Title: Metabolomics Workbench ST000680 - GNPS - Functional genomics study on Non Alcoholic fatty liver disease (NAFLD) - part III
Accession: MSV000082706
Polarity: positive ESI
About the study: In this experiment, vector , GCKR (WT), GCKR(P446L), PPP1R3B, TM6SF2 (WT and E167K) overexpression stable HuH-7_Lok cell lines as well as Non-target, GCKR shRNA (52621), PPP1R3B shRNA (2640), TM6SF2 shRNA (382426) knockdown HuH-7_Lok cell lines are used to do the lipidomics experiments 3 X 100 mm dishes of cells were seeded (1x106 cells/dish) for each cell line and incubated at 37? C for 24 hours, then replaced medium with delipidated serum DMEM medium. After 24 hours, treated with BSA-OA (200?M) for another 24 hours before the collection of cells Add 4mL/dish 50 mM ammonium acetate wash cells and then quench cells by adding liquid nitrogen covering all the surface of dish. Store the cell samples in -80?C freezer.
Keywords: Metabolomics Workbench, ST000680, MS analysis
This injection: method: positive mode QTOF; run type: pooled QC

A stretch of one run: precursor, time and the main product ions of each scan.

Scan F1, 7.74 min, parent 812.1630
mass/charge	Abundance
184.0732	0.627
607.5491	0.095
626.5799	0.146
627.5817	0.162
628.5930	0.557
652.5905	0.051
652.6136	0.069
750.5659	0.083
751.5497	0.094
751.5833	0.147
752.5834	1.000
753.5599	0.200
753.6076	0.062
776.5743	0.117
777.6176	0.059
787.6677	0.216
787.7042	0.100
788.6696	0.423
809.6410	0.284
809.6739	0.115
810.6539	0.503
812.1636	0.559

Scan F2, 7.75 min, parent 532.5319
mass/charge	Abundance
89.0573	0.137
89.0687	0.122
151.0977	1.000
515.3475	0.073

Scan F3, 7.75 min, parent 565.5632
mass/charge	Abundance
162.9474	0.009
281.2972	0.049
282.2782	0.164
299.3015	0.072
309.3158	0.031
309.3360	0.034
310.3053	0.274
327.3315	0.097
417.3141	0.011
426.3177	0.029
533.5004	0.016
547.5379	0.041
565.5679	1.000

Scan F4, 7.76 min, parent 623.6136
mass/charge	Abundance
59.0631	0.063
565.5527	0.012
623.6141	1.000

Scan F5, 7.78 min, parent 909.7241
mass/charge	Abundance
184.0735	0.066
266.9963	0.020
281.0465	0.020
341.0194	0.022
355.0688	0.064
356.0714	0.047
371.0995	0.056
372.1031	0.028
429.0831	0.028
445.1186	0.034
446.1174	0.026
850.6605	0.046
851.6652	1.000
909.7260	0.284

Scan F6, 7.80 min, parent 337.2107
mass/charge	Abundance
58.8873	0.032
59.0634	1.000
337.2102	0.466

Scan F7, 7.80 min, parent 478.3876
mass/charge	Abundance
88.1130	0.842
478.3863	1.000

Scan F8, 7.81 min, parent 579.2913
mass/charge	Abundance
301.1416	1.000
579.2883	0.179

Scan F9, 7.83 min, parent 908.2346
mass/charge	Abundance
147.0619	0.005
207.0317	0.009
223.0655	0.015
266.9968	0.027
281.0498	0.049
297.0810	0.024
299.0582	0.006
341.0168	0.064
355.0699	0.179
371.1003	0.214
415.0306	0.007
429.0862	0.094
445.1161	0.151
447.1099	0.007
503.0977	0.017
519.1330	0.025
521.1198	0.010
850.6296	0.007
850.6636	0.026
905.3104	0.008
908.2314	1.000

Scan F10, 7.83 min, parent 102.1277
mass/charge	Abundance
53.0049	0.020
58.0677	0.024
60.0478	0.989
60.0848	0.249
84.0843	0.024
102.1293	1.000

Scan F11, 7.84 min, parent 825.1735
mass/charge	Abundance
184.0734	0.788
185.0930	0.048
640.6014	0.178
641.5770	0.145
641.6063	0.350
641.6398	0.134
652.5740	0.045
652.6080	0.236
653.6038	0.112
764.5930	0.256
765.5857	1.000
776.5919	0.245
777.5762	0.074
777.6130	0.228
813.6782	0.823
813.7151	0.075
814.6846	0.793
825.1669	0.605

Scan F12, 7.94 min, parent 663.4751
mass/charge	Abundance
339.2911	0.027
383.1348	0.080
439.1993	0.229
495.2634	0.881
551.3256	0.826
607.3875	1.000
628.5201	0.030
628.5389	0.060
646.5448	0.047

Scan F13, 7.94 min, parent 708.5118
mass/charge	Abundance
383.1312	0.014
430.2400	0.015
439.2027	0.034
495.2419	0.026
495.2596	0.146
551.3281	0.183
607.3868	0.251
648.4232	0.024
663.4523	0.681
667.2615	0.054
708.5057	1.000

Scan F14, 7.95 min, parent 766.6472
mass/charge	Abundance
102.1290	0.024
102.1397	0.012
103.0862	0.035
184.0726	0.029
236.2453	0.029
250.2686	0.030
264.2712	0.069
292.2145	0.014
552.3359	0.006
581.5185	0.032
581.5423	0.066
588.6147	0.046
604.6193	0.027
618.5197	0.020
663.4534	0.028
664.4535	0.035
669.2555	0.021
707.4845	0.014
749.4828	0.082
766.6464	1.000

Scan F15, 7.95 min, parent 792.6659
mass/charge	Abundance
87.0551	0.008
129.0995	0.012
138.0938	0.019
184.0613	0.007
184.0737	0.010
252.2687	0.006
264.2676	0.102
600.6174	0.022
607.5624	0.033
612.6143	0.073
630.5810	0.009
630.6066	0.014
651.5250	0.009
734.5699	0.010
792.6624	1.000

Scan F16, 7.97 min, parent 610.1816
mass/charge	Abundance
147.0629	0.050
221.0845	0.030
266.9978	0.022
281.0389	0.091
339.0405	0.038
355.0653	0.301
400.9750	0.027
415.0454	0.042
575.4956	0.016
610.1797	1.000

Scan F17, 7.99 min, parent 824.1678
mass/charge	Abundance
640.6009	0.698
641.5984	0.176
683.5898	0.036
764.5889	1.000
765.5948	0.308
765.6398	0.028
824.1606	0.083

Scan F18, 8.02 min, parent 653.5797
mass/charge	Abundance
59.0628	0.119
263.2323	0.006
355.2773	0.027
355.2935	0.016
356.2858	0.049
356.3218	0.007
379.2892	0.023
380.2847	0.067
407.3051	0.011
413.2587	0.008
435.3585	0.008
436.3541	0.025
520.4492	0.009
548.4559	0.009
548.4675	0.015
576.5019	0.050
576.5291	0.006
576.5694	0.009
603.5343	0.029
618.5433	0.033
635.5981	0.010
653.5722	1.000

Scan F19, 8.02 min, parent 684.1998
mass/charge	Abundance
73.0479	0.007
147.0647	0.017
207.0310	0.034
221.0827	0.060
266.9985	0.027
281.0498	0.040
295.0994	0.017
324.9866	0.011
341.0173	0.207
355.0700	0.139
400.9830	0.028
429.0882	0.341
475.0020	0.009
489.0582	0.015
651.1500	0.008
684.2015	1.000

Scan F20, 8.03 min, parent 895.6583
mass/charge	Abundance
184.0745	0.023
301.1407	0.168
616.5534	0.028
617.5076	1.000
835.6915	0.021
837.6606	0.020
837.6960	0.026

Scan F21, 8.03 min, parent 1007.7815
mass/charge	Abundance
413.2646	0.570
617.5048	1.000
947.6711	0.030
1007.7789	0.652

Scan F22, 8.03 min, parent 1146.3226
mass/charge	Abundance
221.0837	0.016
223.0631	0.008
266.9988	0.022
281.0497	0.056
295.1039	0.008
297.0820	0.011
341.0178	0.062
355.0699	0.197
369.1269	0.006
371.1004	0.186
415.0383	0.013
429.0881	0.171
445.1200	0.146
503.1086	0.063
519.1385	0.032
577.1250	0.018
651.1428	0.011
873.2011	0.007
889.2325	0.011
1095.2579	0.017
1111.2871	0.200
1146.3240	1.000

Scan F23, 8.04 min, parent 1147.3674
mass/charge	Abundance
221.0841	0.062
266.9989	0.094
281.0508	0.249
282.0528	0.093
297.0824	0.046
341.0187	0.240
342.0173	0.117
355.0700	0.743
356.0707	0.374
371.1016	0.728
372.1019	0.360
429.0886	0.586
430.0889	0.386
445.1199	0.482
446.1216	0.293
503.1043	0.200
504.1096	0.158
519.1377	0.093
520.1393	0.087
578.1313	0.053
1096.2607	0.103
1112.2894	1.000

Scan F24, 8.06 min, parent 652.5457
mass/charge	Abundance
59.0633	0.065
71.0504	0.019
309.3041	0.023
339.2909	0.024
355.2782	0.286
355.3074	0.018
355.3279	0.024
379.2821	0.188
407.3048	0.091
407.3383	0.033
435.3371	0.081
435.3560	0.047
519.4307	0.054
547.4755	0.067
575.4963	0.138
617.5192	0.036
617.5464	0.171
617.5943	0.032
634.6312	0.073
635.5986	0.033
650.3748	0.025
652.5532	1.000

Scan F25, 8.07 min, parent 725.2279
mass/charge	Abundance
59.0630	0.117
335.1272	0.005
643.5271	0.107
665.4693	0.014
725.2286	1.000

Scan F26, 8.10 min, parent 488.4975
mass/charge	Abundance
107.0689	0.219
289.2769	0.055
428.3271	0.034
488.5044	1.000

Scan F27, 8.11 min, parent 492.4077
mass/charge	Abundance
102.1287	1.000
149.0245	0.103
363.1715	0.057
411.0830	0.020
419.2416	0.061
457.2780	0.021

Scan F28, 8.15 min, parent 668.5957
mass/charge	Abundance
264.2735	0.020
650.6435	0.159
650.6918	0.006
668.5886	1.000

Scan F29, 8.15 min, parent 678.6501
mass/charge	Abundance
59.0596	0.047
59.0675	0.042
177.1123	0.209
291.2262	0.035
309.2714	0.096
379.2844	0.412
381.2880	0.053
381.2972	0.169
381.3069	0.160
383.3315	0.267
573.4674	0.033
573.5063	0.196
580.5345	0.296
580.5573	0.049
601.5345	0.318
643.5632	0.104
661.4456	0.263
661.4723	0.175
661.5140	0.105
661.5522	0.105
661.6302	0.035
678.6462	1.000

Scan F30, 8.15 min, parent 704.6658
mass/charge	Abundance
59.0636	0.097
184.0700	0.137
335.2287	0.043
336.2340	0.043
369.3637	0.067
370.3592	0.090
628.5914	0.044
646.6019	0.044
704.6668	1.000

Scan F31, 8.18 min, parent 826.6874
mass/charge	Abundance
184.0718	0.235
654.5916	0.031
654.6193	0.116
778.6086	0.179
808.6636	0.022
815.6925	1.000
816.6930	0.076
824.0198	0.029

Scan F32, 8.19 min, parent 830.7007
mass/charge	Abundance
184.0730	0.108
185.0747	0.014
264.2661	0.016
265.2646	0.012
282.2789	0.022
632.6183	0.036
632.6475	0.044
638.6447	0.016
647.4996	0.013
649.6401	0.016
650.6431	0.207
663.4349	0.013
668.6057	0.019
668.6530	0.437
772.6003	0.016
795.6608	0.012
812.6917	0.239
821.6913	0.020
822.6937	0.022
822.7303	0.014
823.6569	0.021
830.6996	1.000

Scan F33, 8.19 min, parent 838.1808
mass/charge	Abundance
614.6193	0.023
654.6124	0.739
655.6187	0.167
778.6085	1.000
779.6060	0.409
838.1814	0.098

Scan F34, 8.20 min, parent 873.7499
mass/charge	Abundance
184.0727	0.150
815.6979	1.000
873.7485	0.188

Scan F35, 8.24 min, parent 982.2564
mass/charge	Abundance
223.0626	0.010
266.9984	0.021
281.0499	0.048
297.0802	0.019
341.0165	0.051
355.0688	0.161
371.1003	0.194
415.0388	0.008
429.0846	0.093
445.1190	0.129
503.1059	0.020
519.1385	0.030
521.1207	0.006
593.1570	0.006
982.2543	1.000

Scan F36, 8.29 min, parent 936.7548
mass/charge	Abundance
184.0733	0.068
274.2740	0.021
792.6129	0.036
851.6999	0.176
878.6914	1.000

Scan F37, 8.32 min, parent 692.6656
mass/charge	Abundance
59.0635	0.063
262.2583	0.013
301.1372	0.112
302.1431	0.093
393.2957	0.009
413.2661	0.278
414.2673	0.399
577.5239	0.011
581.2249	0.012
616.5801	0.016
616.6017	0.021
634.6029	0.018
657.6262	0.010
674.6472	0.008
675.4518	0.010
675.6059	0.013
692.6610	1.000

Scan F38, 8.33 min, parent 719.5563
mass/charge	Abundance
59.0621	0.014
59.0665	0.005
351.2060	0.025
351.2254	0.016
369.3581	0.011
441.3033	0.084
637.4778	0.009
719.5530	1.000

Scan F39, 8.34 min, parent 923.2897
mass/charge	Abundance
355.0682	0.154
356.0623	0.077
371.0914	0.163
372.0979	0.137
430.0679	0.068
446.1165	0.173
645.5931	0.146
779.6085	0.213
813.6234	0.140
821.6282	0.297
834.6841	0.095
835.6202	0.118
835.6600	0.166
837.6655	0.166
838.6583	0.142
838.6775	0.332
839.6888	0.071
840.6686	0.095
841.7075	0.071
851.6821	0.072
863.5322	0.072
923.2772	1.000

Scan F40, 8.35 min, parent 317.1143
mass/charge	Abundance
59.0627	0.012
256.9601	0.277
282.2330	0.076
317.1189	1.000

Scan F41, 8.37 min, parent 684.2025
mass/charge	Abundance
147.0634	0.015
207.0305	0.025
207.0387	0.006
221.0859	0.035
266.9975	0.011
267.0044	0.012
281.0487	0.041
341.0163	0.127
355.0739	0.089
392.4202	0.012
400.9688	0.006
429.0908	0.227
611.4143	0.011
648.6143	0.011
651.1249	0.008
667.4675	0.031
684.2025	1.000

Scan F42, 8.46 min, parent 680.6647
mass/charge	Abundance
59.0627	0.040
381.2982	0.039
383.3129	0.040
439.2014	0.042
495.2626	0.173
551.3259	0.219
607.3888	0.319
663.4531	1.000
680.6644	0.383

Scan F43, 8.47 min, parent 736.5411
mass/charge	Abundance
74.0987	0.038
88.1136	0.101
89.1130	0.027
179.0068	0.015
264.2734	0.017
296.2922	0.017
369.3352	0.024
369.3495	0.022
431.2843	0.031
495.2625	0.022
630.6245	0.046
631.6046	0.019
631.6258	0.081
648.6178	0.029
649.6202	0.048
649.6476	0.017
676.4809	0.017
692.5827	0.034
701.5715	0.072
719.6606	0.022
734.4457	0.013
736.5414	1.000

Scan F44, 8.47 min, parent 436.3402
mass/charge	Abundance
57.0708	0.031
88.1151	0.075
149.0221	0.521
235.0635	0.021
261.0464	0.045
377.1288	0.430
391.2858	0.499
419.3333	0.113
419.3550	0.085
436.3380	1.000

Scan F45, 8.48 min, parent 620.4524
mass/charge	Abundance
88.1125	0.010
149.1024	0.016
151.0748	0.152
165.0927	0.030
177.0938	0.046
189.1276	0.012
191.1040	0.057
204.0866	0.042
205.1224	0.040
219.1338	0.024
397.3447	0.014
415.3578	0.497
416.3526	0.011
416.3729	0.040
525.2349	0.012
603.6206	0.018
620.4507	1.000

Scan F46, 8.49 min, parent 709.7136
mass/charge	Abundance
59.0647	0.009
88.1131	0.190
236.2372	0.006
252.2711	0.006
264.2656	0.013
496.2741	0.012
551.3368	0.007
552.3152	0.005
552.3358	0.021
586.6037	0.015
604.5993	0.114
607.4098	0.006
608.3974	0.077
621.4458	0.006
622.4485	0.014
622.6097	0.054
663.4513	0.006
664.4539	0.137
692.5834	0.012
692.5964	0.008
692.6766	0.006
709.7178	1.000

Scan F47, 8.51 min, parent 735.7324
mass/charge	Abundance
59.0608	0.017
88.1132	0.170
184.0706	0.008
264.2691	0.016
282.2793	0.011
391.2303	0.011
619.5578	0.013
630.6038	0.112
630.6326	0.057
635.4803	0.010
648.6234	0.047
670.3848	0.010
675.5034	0.010
682.6405	0.007
718.7016	0.025
735.7304	1.000

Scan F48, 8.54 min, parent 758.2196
mass/charge	Abundance
147.0647	0.026
207.0320	0.022
221.0842	0.050
266.9985	0.012
281.0508	0.237
295.1035	0.012
324.9859	0.006
326.9654	0.022
341.0184	0.109
355.0695	0.075
369.1222	0.008
400.9837	0.007
415.0373	0.079
429.0881	0.135
475.0013	0.006
503.1064	0.191
563.0708	0.007
741.1962	0.007
755.7958	0.006
758.2197	1.000

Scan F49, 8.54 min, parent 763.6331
mass/charge	Abundance
59.0631	0.034
101.1059	0.028
184.0707	0.013
281.0419	0.012
282.0508	0.026
282.2791	0.031
283.0486	0.025
283.0651	0.010
284.0505	0.029
285.0556	0.012
341.0130	0.011
343.0129	0.011
343.0283	0.008
369.3452	0.017
431.0848	0.050
433.0884	0.011
506.1021	0.020
507.0931	0.013
508.1066	0.010
703.5659	0.021
705.5780	0.012
763.6263	1.000

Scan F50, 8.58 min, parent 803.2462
mass/charge	Abundance
59.0634	0.046
375.1862	0.014
413.2643	0.489
803.2474	1.000

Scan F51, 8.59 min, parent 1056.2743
mass/charge	Abundance
223.0622	0.007
266.9966	0.015
281.0492	0.035
297.0781	0.012
341.0165	0.039
355.0685	0.133
371.1005	0.185
415.0323	0.009
429.0854	0.096
445.1195	0.115
503.1087	0.015
519.1371	0.028
593.1652	0.006
1056.2723	1.000

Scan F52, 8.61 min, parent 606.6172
mass/charge	Abundance
266.2848	0.149
284.2885	0.011
284.3003	0.014
335.1748	0.009
336.1743	0.005
340.3586	0.078
442.2852	0.006
588.6093	0.158
606.6133	1.000

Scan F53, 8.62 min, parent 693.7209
mass/charge	Abundance
88.1115	0.079
262.2562	0.074
301.1482	0.093
302.1392	0.167
303.1422	0.096
303.1811	0.064
337.2750	0.084
339.2907	0.068
395.3602	0.110
396.3499	0.037
413.2635	0.317
414.2668	0.543
415.2677	0.605
630.6163	0.092
643.5963	0.070
648.6136	0.164
658.5494	0.071
658.5848	1.000
675.6403	0.215
676.5915	0.430
676.6447	0.036
693.7108	0.273

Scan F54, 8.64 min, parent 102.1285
mass/charge	Abundance
58.0680	0.039
60.0474	0.668
60.0835	0.259
61.0676	0.015
74.0982	0.022
84.0840	0.016
102.1286	1.000

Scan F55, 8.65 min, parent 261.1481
mass/charge	Abundance
55.0550	0.196
98.9739	0.714
99.9806	0.562
140.0049	0.195
158.9929	1.000
159.9925	0.084
160.0033	0.251
160.0318	0.251
200.0267	0.093
200.9661	0.094
220.0561	0.196
220.0959	0.196

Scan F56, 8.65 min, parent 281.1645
mass/charge	Abundance
121.0270	0.029
123.0345	0.025
149.0220	0.535
150.0253	0.911
151.0283	1.000
205.0859	0.034
206.0892	0.109
207.0922	0.146
281.1637	0.296

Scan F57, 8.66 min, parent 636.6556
mass/charge	Abundance
250.2527	0.032
252.2672	0.044
264.2684	0.427
282.2781	0.069
588.6061	0.027
600.6053	0.122
618.6177	1.000

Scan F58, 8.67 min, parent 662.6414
mass/charge	Abundance
252.2712	0.033
264.2668	0.220
266.2819	0.023
278.2824	0.110
282.2767	0.034
296.2924	0.027
440.3802	0.031
462.3687	0.042
626.6055	0.058
644.6287	1.000
644.6873	0.028
662.6337	0.419

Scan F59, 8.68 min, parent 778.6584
mass/charge	Abundance
116.1494	0.031
193.0143	0.022
221.0451	0.103
237.0407	0.036
387.3051	0.031
461.3001	0.022
473.3238	0.201
479.3882	0.034
491.3299	0.046
658.6121	0.232
713.5721	0.028
718.6009	0.173
725.6149	0.216
743.6265	0.605
743.6569	0.102
760.6495	0.057
761.6386	0.157
778.6550	1.000

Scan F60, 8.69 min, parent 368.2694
mass/charge	Abundance
88.1136	1.000
89.1170	0.343
90.1204	0.205
351.2447	0.129
368.2674	0.757

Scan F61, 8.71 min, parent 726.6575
mass/charge	Abundance
59.0629	0.045
88.1135	0.259
166.0957	0.055
189.1579	0.044
308.2975	0.075
310.3053	0.113
322.2487	0.058
357.2104	0.061
369.3358	0.051
369.3550	0.325
370.3437	0.134
370.3664	0.103
371.3694	0.155
446.4200	0.091
467.3742	0.046
495.4672	0.072
620.6257	0.240
658.6008	0.083
665.4882	0.111
685.4148	0.397
685.4421	1.000
685.4814	0.056

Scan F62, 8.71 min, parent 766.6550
mass/charge	Abundance
86.0703	0.019
88.1136	0.091
89.0617	0.013
102.1304	0.089
103.1324	0.025
184.0746	0.024
247.2137	0.033
308.2945	0.337
309.2896	0.012
361.2706	0.167
361.2933	0.045
387.2977	0.031
581.5449	0.050
684.6053	0.037
713.6722	0.042
749.5192	0.052
766.6540	1.000

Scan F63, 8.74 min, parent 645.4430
mass/charge	Abundance
345.1620	0.007
369.3487	0.028
401.2195	0.009
439.2666	0.006
439.2849	0.009
533.3138	0.006
589.3754	0.007
627.6400	0.009
645.4378	1.000
